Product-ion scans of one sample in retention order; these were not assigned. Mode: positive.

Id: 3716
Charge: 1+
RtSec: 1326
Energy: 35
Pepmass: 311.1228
peak_list:
  136.1210: 6
  137.0741: 7
  137.9855: 2
  164.9552: 14
  166.0407: 21
  167.0825: 11
  181.9799: 89
  182.9943: 62
  184.0658: 100
  250.1767: 1
  270.7914: 2
  271.8479: 6
  295.0543: 14
  296.0722: 24

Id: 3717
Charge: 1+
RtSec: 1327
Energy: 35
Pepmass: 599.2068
peak_list:
  310.9441: 23
  339.0294: 66
  340.3447: 61
  468.0251: 100
  493.3763: 46
  582.1966: 50

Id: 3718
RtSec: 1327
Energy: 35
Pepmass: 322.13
peak_list:
  129.9193: 2
  142.0911: 5
  144.0223: 4
  159.9847: 100
  175.0078: 2
  175.9577: 6
  193.0665: 63
  233.1417: 4
  257.7427: 2
  262.7645: 2
  276.0536: 2
  280.8576: 2
  304.1453: 21
  312.8197: 2

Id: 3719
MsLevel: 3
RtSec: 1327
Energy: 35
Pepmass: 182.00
peak_list:
  135.9787: 18
  164.9264: 100

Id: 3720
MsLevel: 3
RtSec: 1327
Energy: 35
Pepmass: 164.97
peak_list:
  119.0187: 9
  122.9628: 11
  146.9045: 100

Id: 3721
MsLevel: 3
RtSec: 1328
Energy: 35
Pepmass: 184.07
peak_list:
  135.9466: 8
  136.9167: 1
  138.0019: 11
  165.9284: 3
  167.0780: 100

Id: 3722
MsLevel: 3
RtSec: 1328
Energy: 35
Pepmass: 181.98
peak_list:
  136.0499: 16
  165.0286: 100

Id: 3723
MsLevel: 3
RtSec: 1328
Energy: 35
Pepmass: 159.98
peak_list:
  132.0007: 100
  142.1404: 15

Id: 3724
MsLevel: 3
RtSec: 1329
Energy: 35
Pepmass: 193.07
peak_list:
  158.0027: 8
  169.5545: 2
  174.9359: 22
  175.9358: 100

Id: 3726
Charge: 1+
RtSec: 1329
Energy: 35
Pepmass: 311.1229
peak_list:
  136.0175: 4
  165.0098: 18
  181.9764: 100
  248.0830: 2
  293.0349: 2
  294.1960: 8

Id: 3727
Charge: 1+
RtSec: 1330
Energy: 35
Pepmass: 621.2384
peak_list:
  248.0625: 7
  311.1779: 100
  402.9406: 24
  468.7214: 4

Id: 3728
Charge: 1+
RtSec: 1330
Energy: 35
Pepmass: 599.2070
peak_list:
  311.2628: 100
  370.9162: 56
  404.7923: 34
  406.4853: 47
  407.1382: 67
  424.2178: 27
  553.1378: 17
  584.2232: 79

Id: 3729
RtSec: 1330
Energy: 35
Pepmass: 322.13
peak_list:
  130.0745: 1
  132.1338: 2
  141.9349: 6
  142.9807: 1
  144.1199: 4
  158.1814: 3
  159.9493: 100
  175.9993: 7
  193.0832: 54
  233.1630: 3
  290.0173: 2
  304.0612: 17
  305.2934: 2

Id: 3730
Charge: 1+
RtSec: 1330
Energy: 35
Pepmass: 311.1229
peak_list:
  135.9883: 5
  136.8458: 2
  137.9639: 3
  164.9645: 16
  166.0922: 11
  167.0220: 14
  182.0127: 78
  183.0129: 67
  184.0058: 100
  250.1907: 4
  271.7870: 5
  292.9323: 2
  295.0582: 9
  296.2442: 16

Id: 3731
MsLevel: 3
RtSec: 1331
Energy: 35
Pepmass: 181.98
peak_list:
  136.0239: 19
  165.0111: 100

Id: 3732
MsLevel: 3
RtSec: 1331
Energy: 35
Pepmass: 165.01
peak_list:
  118.9987: 21
  122.9936: 20
  147.0016: 100

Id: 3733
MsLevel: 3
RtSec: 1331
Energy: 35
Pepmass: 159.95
peak_list:
  92.6507: 13
  132.0610: 100
  142.1318: 7
  143.3174: 12

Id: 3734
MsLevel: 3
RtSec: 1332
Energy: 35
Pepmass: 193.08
peak_list:
  89.9624: 2
  157.9839: 16
  175.2302: 30
  176.0841: 100

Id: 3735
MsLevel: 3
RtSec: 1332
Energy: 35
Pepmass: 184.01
peak_list:
  55.3987: 3
  136.0515: 2
  137.0591: 2
  137.9651: 9
  166.9760: 100

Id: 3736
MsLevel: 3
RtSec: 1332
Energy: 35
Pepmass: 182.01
peak_list:
  136.0593: 18
  165.0407: 100

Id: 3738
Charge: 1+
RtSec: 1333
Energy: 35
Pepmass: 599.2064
peak_list:
  310.9910: 54
  366.1278: 83
  389.2257: 28
  474.4253: 100
  516.0157: 52
  544.6252: 19

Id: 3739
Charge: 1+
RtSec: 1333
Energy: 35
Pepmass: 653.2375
peak_list:
  285.3880: 85
  482.4205: 91
  615.3101: 36
  628.2330: 100

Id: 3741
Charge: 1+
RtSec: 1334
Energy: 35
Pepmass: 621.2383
peak_list:
  311.4229: 18
  312.2210: 100

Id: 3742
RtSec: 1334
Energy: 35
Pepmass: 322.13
peak_list:
  141.9645: 3
  143.9966: 3
  160.0567: 100
  176.0030: 2
  184.0917: 1
  193.0662: 41
  202.1115: 2
  257.0751: 2
  262.1798: 2
  286.3152: 1
  290.8160: 3
  304.1473: 8
  305.3345: 2
  313.7015: 2

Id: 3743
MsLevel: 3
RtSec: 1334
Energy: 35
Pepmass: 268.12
peak_list:
  212.0210: 100
  252.1900: 7

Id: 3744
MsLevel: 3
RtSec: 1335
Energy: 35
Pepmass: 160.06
peak_list:
  104.9693: 44
  114.8774: 61
  129.8995: 37
  132.0776: 100

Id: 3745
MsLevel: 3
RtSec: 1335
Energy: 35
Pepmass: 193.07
peak_list:
  158.0039: 12
  175.2838: 26
  176.0288: 100

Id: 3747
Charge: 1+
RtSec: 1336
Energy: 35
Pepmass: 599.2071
peak_list:
  311.3682: 100
  516.1038: 72
  554.8284: 77

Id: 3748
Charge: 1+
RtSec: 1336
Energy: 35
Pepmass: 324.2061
peak_list:
  212.1472: 2
  268.1844: 100

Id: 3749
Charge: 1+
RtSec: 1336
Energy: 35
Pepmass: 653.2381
peak_list:
  491.1265: 32
  542.6843: 100

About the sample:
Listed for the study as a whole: food metagenome, blank sample
MS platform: LTQ-FT (Thermo Fisher Scientific)
Run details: organism: food metagenome; food: Tofu
Title: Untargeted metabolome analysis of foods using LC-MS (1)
